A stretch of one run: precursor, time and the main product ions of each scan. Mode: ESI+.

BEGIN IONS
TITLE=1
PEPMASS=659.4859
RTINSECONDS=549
223.144 50
293.832 43
333.206 46
353.203 48
360.716 42
466.344 64
577.461 55
579.442 42
599.440 54
601.445 57
601.482 68
603.405 58
657.422 45
657.480 100
END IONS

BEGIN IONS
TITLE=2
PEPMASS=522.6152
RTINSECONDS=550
151.145 40
191.100 34
193.191 40
197.112 35
251.162 36
254.291 36
313.191 35
404.312 36
413.257 100
420.279 38
455.312 38
464.189 37
464.518 68
466.516 52
END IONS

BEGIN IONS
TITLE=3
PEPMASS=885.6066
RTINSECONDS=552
226.947 14
362.930 9
413.265 46
414.270 24
431.314 7
438.503 7
473.316 8
477.311 14
493.284 25
493.353 7
494.282 6
495.297 100
496.304 30
497.302 15
END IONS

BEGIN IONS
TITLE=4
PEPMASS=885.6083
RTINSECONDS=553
226.951 18
349.236 18
413.267 75
414.264 17
474.309 14
474.360 14
477.303 18
478.323 16
493.291 13
494.299 15
495.296 100
496.304 92
510.572 13
883.577 14
END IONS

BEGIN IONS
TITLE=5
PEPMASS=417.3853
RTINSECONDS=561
122.100 100
128.033 77
165.057 93
166.081 79
179.106 75
237.137 79
278.174 79
287.237 77
308.203 86
313.171 75
316.249 90
351.906 90
358.158 84
415.235 88
END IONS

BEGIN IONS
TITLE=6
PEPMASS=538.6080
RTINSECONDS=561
107.089 29
123.036 40
135.008 30
282.310 69
284.786 29
307.173 36
333.300 30
365.191 37
482.440 28
495.317 40
520.585 34
521.586 37
536.392 40
536.617 100
END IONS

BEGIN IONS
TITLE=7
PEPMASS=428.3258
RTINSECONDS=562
125.022 69
129.071 72
155.985 74
158.962 100
161.099 84
174.138 77
226.951 74
231.065 72
235.122 74
351.182 75
385.221 82
387.804 69
414.338 84
416.026 79
END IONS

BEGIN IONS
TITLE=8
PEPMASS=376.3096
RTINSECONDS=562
68.893 88
111.080 75
123.038 88
124.109 75
132.060 91
149.134 73
190.133 88
207.151 91
247.125 73
271.122 73
303.199 77
307.162 100
361.187 71
373.164 79
END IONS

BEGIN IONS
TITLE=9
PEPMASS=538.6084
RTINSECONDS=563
132.988 16
147.118 17
181.080 15
193.111 17
282.315 17
351.175 29
367.359 17
395.276 20
409.250 16
417.373 19
423.218 16
521.587 35
535.473 17
536.602 100
END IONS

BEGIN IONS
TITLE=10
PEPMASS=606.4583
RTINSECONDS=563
119.083 39
251.193 38
269.251 37
276.157 70
277.173 39
322.165 94
336.180 91
377.270 37
518.446 37
545.382 52
603.398 100
603.462 79
604.425 39
604.477 43
END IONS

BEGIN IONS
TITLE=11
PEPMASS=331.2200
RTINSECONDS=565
91.055 100
105.969 36
125.094 62
133.043 74
167.076 60
174.055 75
201.146 74
205.080 72
233.103 51
271.002 60
273.149 74
274.107 45
329.171 89
END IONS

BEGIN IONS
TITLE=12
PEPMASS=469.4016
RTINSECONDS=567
123.085 44
137.077 49
153.090 51
172.113 67
181.080 44
237.165 57
414.333 86
466.302 45
466.502 55
466.540 56
467.268 100
467.305 98
467.383 54
467.538 51
END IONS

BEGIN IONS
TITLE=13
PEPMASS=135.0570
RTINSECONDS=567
92.047 23
97.859 11
106.066 19
107.072 32
119.055 19
120.077 47
121.089 100
122.089 35
END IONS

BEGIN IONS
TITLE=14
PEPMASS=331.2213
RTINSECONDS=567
92.076 69
123.078 73
135.089 60
161.097 86
184.116 100
192.954 80
232.198 64
241.266 65
244.087 64
260.769 95
262.249 49
316.193 62
329.225 25
END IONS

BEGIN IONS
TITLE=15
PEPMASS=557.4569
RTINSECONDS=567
66.976 23
123.116 22
185.800 23
216.918 29
237.110 37
249.933 25
284.293 100
285.294 23
431.394 23
457.458 29
487.573 23
497.392 30
527.331 24
554.229 25
END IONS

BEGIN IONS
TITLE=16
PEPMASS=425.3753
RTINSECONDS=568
121.062 71
147.116 73
151.036 73
179.141 69
181.046 73
183.108 73
213.071 69
222.903 71
240.907 88
253.134 76
302.229 100
332.091 75
405.234 83
422.232 88
END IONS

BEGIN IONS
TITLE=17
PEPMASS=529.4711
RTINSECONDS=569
190.048 39
200.866 43
263.127 39
279.195 41
304.125 41
332.109 37
343.257 40
352.361 100
359.267 39
389.268 39
398.376 50
399.362 51
459.384 47
527.419 53
END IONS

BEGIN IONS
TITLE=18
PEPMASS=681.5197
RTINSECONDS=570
127.080 22
143.100 22
164.006 83
269.104 22
304.226 23
477.323 41
540.476 100
541.476 58
558.487 43
620.438 26
638.458 88
639.460 35
678.427 42
679.442 75
END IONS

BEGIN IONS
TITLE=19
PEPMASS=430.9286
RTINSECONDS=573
133.093 34
158.966 48
167.107 29
173.121 31
191.186 29
226.953 100
228.959 30
269.189 28
394.251 36
400.333 29
429.233 48
429.299 71
429.317 71
429.369 33
END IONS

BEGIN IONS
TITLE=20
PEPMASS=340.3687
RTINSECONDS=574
98.106 92
112.110 98
121.101 85
134.997 83
149.133 100
160.023 96
162.888 94
189.158 85
212.239 94
256.270 96
270.307 87
323.229 89
338.249 100
338.348 87
END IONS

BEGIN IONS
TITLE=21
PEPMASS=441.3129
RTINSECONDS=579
124.122 13
181.085 12
189.020 12
189.166 12
209.078 13
214.255 12
313.678 13
315.154 18
373.322 13
424.136 15
438.501 100
439.246 13
439.442 13
439.502 49
END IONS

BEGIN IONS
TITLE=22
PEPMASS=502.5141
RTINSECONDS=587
123.043 49
125.029 60
142.939 58
149.095 49
221.080 48
260.127 48
278.138 51
291.255 60
301.182 67
390.264 60
391.307 56
499.869 52
500.410 97
500.517 100
END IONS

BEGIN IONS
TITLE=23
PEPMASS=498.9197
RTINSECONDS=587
158.964 100
210.127 24
221.074 23
226.949 37
231.057 23
247.210 26
255.118 22
257.131 22
333.290 23
371.173 26
384.223 25
456.306 54
496.336 28
497.311 39
END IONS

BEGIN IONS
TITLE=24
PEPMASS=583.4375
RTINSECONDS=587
161.059 14
174.100 14
179.073 12
207.067 17
225.073 100
226.081 17
264.122 26
274.120 12
307.195 13
545.512 13
581.351 12
581.363 12
581.384 13
581.462 13
END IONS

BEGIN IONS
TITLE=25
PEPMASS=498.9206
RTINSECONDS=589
90.030 13
158.961 26
181.048 32
189.159 10
199.062 15
226.950 100
255.125 14
362.928 16
417.886 11
455.300 18
496.316 19
496.830 20
497.339 13
497.374 18
END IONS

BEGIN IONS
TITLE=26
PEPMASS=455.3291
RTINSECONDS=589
157.100 21
191.146 21
207.096 20
228.264 22
242.282 19
252.873 30
255.157 20
275.127 23
315.153 23
359.246 19
371.242 30
395.225 19
452.514 100
453.519 83
END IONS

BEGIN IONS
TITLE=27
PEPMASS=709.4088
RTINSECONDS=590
220.221 25
254.081 21
279.083 20
289.151 21
362.929 21
366.731 22
379.177 21
445.317 22
466.529 100
467.530 28
497.336 21
706.971 22
707.434 21
707.484 44
END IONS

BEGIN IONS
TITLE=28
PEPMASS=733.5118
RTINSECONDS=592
71.997 23
226.953 34
333.225 21
353.197 24
383.065 34
394.991 21
402.315 21
430.914 32
447.255 24
466.538 100
467.546 51
669.446 21
730.556 33
730.604 22
END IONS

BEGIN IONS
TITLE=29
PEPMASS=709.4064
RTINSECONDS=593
115.072 38
141.088 42
265.149 42
279.085 88
293.178 52
295.114 45
297.098 51
333.199 40
466.533 83
467.540 100
641.520 53
651.486 39
671.386 80
672.400 50
END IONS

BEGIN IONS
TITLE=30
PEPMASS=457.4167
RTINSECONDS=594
127.146 53
133.098 46
166.927 42
216.998 51
217.033 44
237.111 49
247.132 51
277.180 41
359.283 43
360.170 45
371.238 83
399.283 44
455.296 44
455.329 100
END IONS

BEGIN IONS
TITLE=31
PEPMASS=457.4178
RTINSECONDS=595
97.063 75
107.091 53
149.129 91
153.092 57
185.111 69
205.930 59
213.114 57
224.075 60
247.084 63
313.198 56
315.153 100
438.262 56
439.308 57
455.370 79
END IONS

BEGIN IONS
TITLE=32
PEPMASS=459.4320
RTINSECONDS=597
57.998 77
119.098 87
123.091 76
123.113 81
151.150 76
158.957 89
165.095 81
289.145 77
323.117 82
327.234 76
385.279 82
457.250 98
457.321 77
457.401 100
END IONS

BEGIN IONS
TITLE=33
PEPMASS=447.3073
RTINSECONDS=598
125.107 23
151.060 27
169.083 23
200.863 21
249.175 30
251.136 29
289.253 24
299.195 25
336.213 22
365.213 22
428.306 23
445.285 100
445.322 34
445.368 47
END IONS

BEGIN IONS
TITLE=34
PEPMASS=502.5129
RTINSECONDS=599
137.135 93
158.970 85
164.926 94
271.158 87
302.221 71
308.331 74
315.191 72
333.176 72
377.269 76
388.352 79
498.065 76
499.378 82
500.273 75
500.519 100
END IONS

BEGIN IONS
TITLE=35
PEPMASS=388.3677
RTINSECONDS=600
109.062 91
149.024 71
183.067 75
183.096 88
207.065 70
215.092 77
237.106 77
277.175 68
289.135 82
293.125 70
295.197 82
330.203 71
331.170 100
341.182 80
END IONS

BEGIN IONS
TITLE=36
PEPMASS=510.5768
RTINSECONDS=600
254.284 16
256.265 8
258.281 11
259.280 7
270.312 7
282.315 7
284.300 10
286.311 18
492.546 23
493.554 11
507.286 14
507.337 8
508.338 10
508.544 100
END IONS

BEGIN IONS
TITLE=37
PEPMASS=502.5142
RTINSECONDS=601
122.064 29
123.047 26
158.964 29
184.889 37
226.942 28
254.203 30
302.856 31
359.224 27
403.317 29
415.264 28
444.300 28
456.784 29
457.299 28
500.522 100
END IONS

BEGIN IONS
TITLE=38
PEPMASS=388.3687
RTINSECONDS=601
109.065 98
121.099 80
125.018 78
142.936 86
158.100 94
221.112 96
235.131 84
259.206 86
277.173 100
291.173 88
307.187 96
328.164 98
372.273 92
386.195 92
END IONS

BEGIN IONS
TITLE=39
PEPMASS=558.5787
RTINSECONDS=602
117.094 37
142.106 44
162.150 41
226.950 62
312.153 38
363.242 40
499.262 47
499.445 49
500.437 59
555.367 56
555.398 52
555.469 43
556.477 100
556.837 37
END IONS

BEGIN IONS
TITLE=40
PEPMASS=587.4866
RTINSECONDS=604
193.080 26
207.100 37
281.243 20
413.266 22
429.267 22
487.595 21
499.421 20
512.202 20
526.430 20
584.156 20
585.297 20
585.475 79
585.539 23
587.493 100
END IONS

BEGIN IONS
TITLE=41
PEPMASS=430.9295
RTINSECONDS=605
90.975 25
158.963 100
193.198 22
211.147 24
223.109 22
226.957 45
229.083 21
259.133 23
275.199 22
345.201 23
361.194 22
361.236 26
429.258 44
429.327 28
END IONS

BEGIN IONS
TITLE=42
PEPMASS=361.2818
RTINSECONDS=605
104.968 34
147.856 34
158.965 100
172.120 45
187.149 34
226.946 61
249.104 28
251.037 32
261.146 32
305.161 25
306.153 26
359.229 50
359.236 30
359.252 32
END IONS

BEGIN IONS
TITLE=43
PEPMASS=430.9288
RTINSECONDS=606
121.101 29
130.025 29
158.962 100
165.094 70
167.138 30
191.109 36
277.144 31
361.269 39
363.179 29
373.115 30
387.237 80
414.279 30
429.232 37
429.338 32
END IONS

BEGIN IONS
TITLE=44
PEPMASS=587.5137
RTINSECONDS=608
123.051 27
125.104 26
235.137 35
261.109 28
277.143 29
431.353 26
476.412 27
502.366 28
527.429 34
554.345 27
556.343 29
584.446 47
585.486 100
585.889 26
END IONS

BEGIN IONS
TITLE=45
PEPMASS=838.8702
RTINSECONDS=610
226.951 54
227.944 24
333.143 22
361.259 24
362.927 33
430.912 100
431.912 27
475.309 22
480.546 38
494.560 26
495.566 38
498.901 22
529.493 24
566.892 27
END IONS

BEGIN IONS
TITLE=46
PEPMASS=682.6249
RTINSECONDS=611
175.132 40
226.947 100
243.126 39
268.268 40
339.251 54
341.032 40
385.322 44
481.246 39
543.424 41
679.459 83
679.531 41
680.415 46
680.452 53
680.574 95
END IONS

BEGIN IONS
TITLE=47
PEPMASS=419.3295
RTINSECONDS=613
123.080 37
145.093 38
194.961 40
209.075 40
249.185 43
265.113 43
292.240 37
293.194 44
319.188 40
333.158 39
365.180 37
373.228 59
417.253 100
417.294 47
END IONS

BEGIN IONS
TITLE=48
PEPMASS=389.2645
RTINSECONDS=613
111.076 59
177.135 65
191.074 69
219.119 84
234.168 61
252.129 65
305.140 63
308.249 77
317.193 60
319.230 64
359.162 67
387.189 60
387.219 100
387.243 92
END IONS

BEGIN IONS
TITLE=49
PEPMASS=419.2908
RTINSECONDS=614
113.061 21
121.058 21
158.962 21
199.133 21
235.129 22
268.309 25
293.143 31
333.181 21
333.200 26
351.269 21
373.310 38
382.279 21
417.259 28
417.289 100
END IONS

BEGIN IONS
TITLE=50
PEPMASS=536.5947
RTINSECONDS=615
222.081 34
239.093 29
254.284 50
281.052 51
282.312 31
283.047 54
284.291 30
299.059 100
326.966 49
345.983 29
492.541 29
493.552 29
533.330 34
533.366 32
END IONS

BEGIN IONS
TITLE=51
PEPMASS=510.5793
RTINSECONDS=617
123.120 30
254.282 35
255.286 33
256.263 26
258.274 30
282.315 45
284.300 49
286.311 32
490.521 22
492.547 36
507.318 36
507.575 27
508.335 48
508.547 100
END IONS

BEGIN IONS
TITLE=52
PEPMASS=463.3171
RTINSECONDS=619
90.979 29
174.073 26
195.097 27
214.255 34
242.283 47
313.938 26
317.227 27
335.182 31
359.255 27
394.108 30
444.287 27
461.223 61
461.274 100
461.345 55
END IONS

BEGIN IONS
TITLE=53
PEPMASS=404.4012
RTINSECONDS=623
132.988 77
155.032 78
207.163 75
221.100 72
238.113 69
255.152 69
264.132 66
291.147 69
317.163 85
327.195 74
345.251 100
359.165 66
386.974 86
402.402 80
END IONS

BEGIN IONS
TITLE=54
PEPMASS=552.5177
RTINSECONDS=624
121.102 15
158.968 16
250.252 18
254.278 33
262.252 98
263.256 33
280.263 19
282.318 17
494.565 22
495.562 17
517.618 15
549.367 16
550.496 16
550.626 100
END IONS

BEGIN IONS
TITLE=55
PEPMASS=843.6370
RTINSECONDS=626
123.041 14
215.128 21
226.952 24
243.152 17
257.098 15
362.935 22
430.920 14
435.201 14
494.566 100
495.560 13
575.501 19
587.451 19
833.243 13
841.712 28
END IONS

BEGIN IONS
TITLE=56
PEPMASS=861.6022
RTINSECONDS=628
175.136 15
226.947 22
289.149 14
347.148 14
349.235 13
362.924 16
430.914 14
471.085 14
494.562 100
495.570 29
496.588 28
802.551 15
858.609 15
859.578 18
END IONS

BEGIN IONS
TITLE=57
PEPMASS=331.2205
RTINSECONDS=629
109.096 60
111.047 82
123.116 89
124.045 84
128.952 84
138.144 100
195.095 98
216.095 84
225.221 80
248.140 62
249.113 80
263.124 67
275.152 62
290.189 78
END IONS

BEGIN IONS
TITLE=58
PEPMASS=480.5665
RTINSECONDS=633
192.172 52
226.950 77
242.302 57
245.279 53
251.136 60
254.284 74
275.088 86
301.174 55
436.483 100
464.480 60
476.838 56
477.292 81
478.297 52
478.523 66
END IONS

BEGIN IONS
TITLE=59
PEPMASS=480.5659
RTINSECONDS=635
117.991 63
156.171 66
226.248 100
254.283 78
255.120 76
255.288 79
329.278 73
421.291 56
436.475 62
444.375 52
456.672 59
465.521 68
477.312 58
478.277 79
END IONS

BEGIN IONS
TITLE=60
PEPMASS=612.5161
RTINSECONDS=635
107.010 58
193.080 59
226.952 100
237.103 83
263.163 66
292.169 67
357.137 64
362.230 58
391.288 60
475.288 60
503.446 65
555.499 65
560.412 60
609.339 59
END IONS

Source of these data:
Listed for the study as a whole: Acropora, Porites
Acquired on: maXis
Preparation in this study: Tissue discs extracted in 70% methanol/30% water; Bruker maXis qTOF, water-acetonitrile gradient with 0.1% formic acid, 0.5 ml/min, positive mode data-dependent MS/MS.
Study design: Coral holobionts on remote reef islands were sampled along transects across the interface with competing algae or other corals. Samples A to E run from coral, through the interaction zone, into the competitor. The study tests how self versus non-self interactions change the coral metabolome.
Transect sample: A
Material: coral or algae tissue disc
Method: maXis qTOF positive mode
Setting: Vostok island
Extract: 70% methanol
Title: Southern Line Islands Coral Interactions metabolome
